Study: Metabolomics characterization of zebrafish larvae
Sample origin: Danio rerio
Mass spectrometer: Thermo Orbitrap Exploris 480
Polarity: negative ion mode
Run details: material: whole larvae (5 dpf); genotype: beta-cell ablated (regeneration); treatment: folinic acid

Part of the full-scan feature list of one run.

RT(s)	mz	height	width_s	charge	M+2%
448	186.008	1.0e5	9	-	-
448	280.450	9.6e4	5	-	-
448	329.938	7.5e4	3	-	-
449	198.983	3.1e5	10	-	-
449	319.973	2.7e5	4	-	-
449	202.120	2.3e5	11	-	-
449	337.054	1.1e5	6	-	-
449	171.030	1.1e5	5	-	-
449	262.032	9.8e4	3	-	-
449	301.033	8.0e4	3	-	-
450	252.491	6.0e5	6	-	-
450	293.486	4.7e5	5	2	-
450	445.053	3.9e5	4	-	-
450	312.083	3.8e5	4	-	-
450	292.488	3.3e5	6	-	-
450	516.973	2.2e5	3	2	-
450	270.985	2.1e5	5	-	-
450	165.040	2.1e5	10	-	-
450	264.474	2.0e5	5	-	-
450	735.171	1.8e5	3	-	-
450	196.994	1.6e5	3	-	-
450	569.551	1.3e5	3	-	-
450	301.475	1.3e5	5	-	-
450	582.576	1.0e5	4	-	-
450	300.455	9.3e4	4	-	-
450	415.669	8.7e4	3	-	-
450	234.914	8.7e4	8	-	-
450	651.210	7.4e4	4	-	-
450	196.073	7.4e4	8	-	-
450	294.485	7.0e4	6	-	-
450	291.986	6.6e4	6	-	-
450	485.069	6.1e4	35	-	-
450	280.950	5.8e4	9	-	-
450	319.091	5.9e5	4	-	-
450	184.010	5.3e5	12	1	-
450	201.026	4.8e5	12	1	15
450	587.979	4.7e5	5	1	25
450	635.188	4.4e5	4	-	-
450	212.085	4.3e5	3	-	-
450	318.591	3.6e5	4	-	-
450	312.579	3.3e5	4	-	-
450	285.978	3.2e5	5	1	-
450	269.089	2.9e5	5	-	-
450	623.166	2.6e5	4	-	-
450	316.588	2.5e5	4	-	-
450	286.478	2.1e5	6	2	-
450	333.029	1.8e5	3	-	-
450	302.452	1.8e5	4	-	-
450	373.102	1.6e5	5	-	-
450	709.122	1.4e5	4	-	-
450	634.185	1.2e5	3	-	-
450	346.055	1.2e5	6	-	-
450	70.800	1.2e5	3	-	-
450	310.578	1.1e5	3	-	-
450	166.995	9.8e4	11	-	-
450	334.026	9.4e4	3	-	-
450	144.049	9.1e4	8	-	-
450	272.089	8.4e4	3	-	-
450	248.024	6.7e4	4	-	-
450	480.135	6.2e4	5	-	-
450	304.061	5.7e4	5	-	-
450	349.054	5.7e4	3	-	-
450	560.202	5.5e4	3	-	-
451	147.030	1.6e5	8	-	-
451	307.999	1.4e5	3	-	-
451	310.003	1.4e5	4	2	-
451	134.018	1.3e5	20	-	-
451	187.010	1.0e5	10	-	-
451	255.039	1.0e5	7	-	-
451	188.035	9.1e4	3	-	-
451	357.104	8.6e4	5	-	-
451	478.004	7.6e4	7	-	-
451	374.132	6.1e4	3	-	-
451	356.170	6.0e4	4	-	-
451	144.067	6.0e4	10	-	-
451	281.249	6.0e4	7	-	-
451	143.071	5.5e4	14	-	-
452	111.009	5.6e5	7	-	-
452	217.003	5.6e5	14	-	-
452	159.077	2.6e5	5	-	-
452	91.044	2.3e5	4	-	-
452	121.033	2.0e5	17	-	-
452	191.008	1.5e5	9	-	-
452	93.021	1.5e5	86	-	-
452	257.114	1.4e5	3	-	-
452	202.987	1.3e5	14	-	-
452	129.019	1.3e5	17	-	-
452	347.121	1.2e5	5	-	-
452	349.103	1.1e5	3	-	-
452	337.082	1.1e5	3	-	-
452	886.059	9.9e4	3	-	-
452	659.027	9.7e4	4	-	-
452	450.162	7.8e4	4	-	-
452	223.046	7.7e4	8	-	-
452	358.084	7.2e4	4	-	-
452	185.093	6.6e4	7	-	-
452	174.954	5.7e4	6	-	-
452	244.076	5.6e4	5	-	-
452	166.088	4.9e5	4	-	-
452	350.107	4.4e5	5	-	-
452	189.052	3.8e5	4	-	-
452	273.465	2.8e5	5	2	-
452	258.075	2.5e5	4	-	-
452	265.068	2.4e5	4	-	-
452	112.052	2.3e5	22	-	-
452	365.135	2.1e5	5	-	-
452	321.060	2.0e5	12	-	-
452	251.962	1.9e5	5	2	-
452	300.950	1.5e5	5	-	-
452	246.489	1.5e5	4	-	-
452	492.982	1.5e5	5	-	-
452	261.132	1.5e5	3	-	-
452	291.168	1.3e5	3	-	-
452	163.025	1.3e5	28	-	-
452	250.021	1.2e5	5	-	-
452	261.109	1.2e5	3	-	-
452	329.011	1.2e5	4	-	-
452	287.484	1.1e5	6	-	-
452	301.109	9.9e4	4	-	-
452	457.086	9.6e4	3	-	-
452	166.095	9.1e4	4	-	-
452	265.995	8.1e4	4	-	-
452	257.474	7.9e4	5	-	-
452	205.035	7.8e4	9	-	-
452	146.082	7.6e4	5	-	-
452	171.103	7.0e4	49	-	-
452	119.017	6.9e4	64	-	-
452	288.051	6.5e4	3	-	-
452	131.059	6.3e4	4	-	-
453	271.070	2.7e5	6	-	-
453	203.104	1.7e5	5	-	-
453	278.976	1.4e5	5	-	-
453	165.085	1.1e5	3	-	-
453	212.065	9.8e4	3	-	-
453	306.462	9.8e4	5	-	-
453	359.109	9.0e4	3	-	-
453	317.110	8.3e4	5	-	-
453	885.749	7.7e4	4	-	-
453	356.099	7.3e4	4	-	-
454	220.119	2.1e5	5	-	-
454	886.211	1.2e5	4	-	-
454	206.103	1.1e5	5	-	-
454	886.289	9.8e4	5	-	-
454	281.972	9.1e4	5	-	-
454	169.995	8.9e4	11	-	-
454	96.976	5.5e4	4	-	-
454	287.125	5.4e5	5	1	-
454	341.076	4.7e5	5	-	-
454	481.977	4.0e5	5	-	-
454	240.977	1.9e5	5	-	-
454	885.980	1.4e5	4	-	-
454	307.981	1.3e5	5	-	-
454	149.072	9.8e4	5	-	-
454	318.966	9.4e4	4	-	-
454	355.088	9.0e4	10	-	-
454	195.033	7.5e4	12	-	-
454	256.902	7.2e4	7	-	-
454	191.034	6.3e4	9	-	-
455	486.221	1.5e5	4	-	-
455	402.011	1.2e5	7	-	-
455	885.902	9.8e4	5	-	-
455	385.102	7.8e4	4	-	-
455	384.117	6.2e4	5	-	-
455	241.094	5.8e4	7	-	-
456	281.480	6.1e4	7	-	-
456	237.989	5.9e5	6	-	-
456	494.001	1.5e5	5	-	-
456	195.114	8.2e4	6	-	-
456	513.314	6.7e4	5	-	-
456	219.978	5.8e4	6	-	-
456	202.091	5.6e4	14	-	-
457	216.028	4.1e5	5	-	-
457	810.811	2.6e5	5	-	-
457	810.310	1.4e5	5	-	-
457	289.116	1.3e5	5	-	-
457	102.020	1.2e5	65	-	-
457	217.989	1.2e5	7	-	-
457	136.024	9.8e4	22	-	-
457	226.128	9.1e4	5	-	-
457	809.808	8.1e4	3	-	-
457	334.437	7.5e4	7	-	-
457	281.031	7.2e4	4	-	-
457	232.014	7.1e4	5	-	-
457	381.042	7.0e4	4	-	-
457	222.015	6.4e4	3	-	-
457	193.984	5.6e4	5	-	-
458	196.037	4.4e5	16	-	-
458	521.983	3.6e5	7	1	-
458	77.029	3.4e5	5	-	-
458	442.017	2.2e5	5	-	-
458	457.036	1.3e5	5	-	-
458	156.028	9.9e4	5	-	-
458	171.078	6.3e4	7	-	-
458	199.021	6.0e4	4	-	-
458	102.056	6.2e5	4	-	-
458	111.009	5.7e5	9	1	-
458	123.061	4.4e5	7	-	-
458	375.154	4.2e5	4	1	-
458	189.088	3.3e5	5	1	-
458	173.009	2.5e5	20	-	-
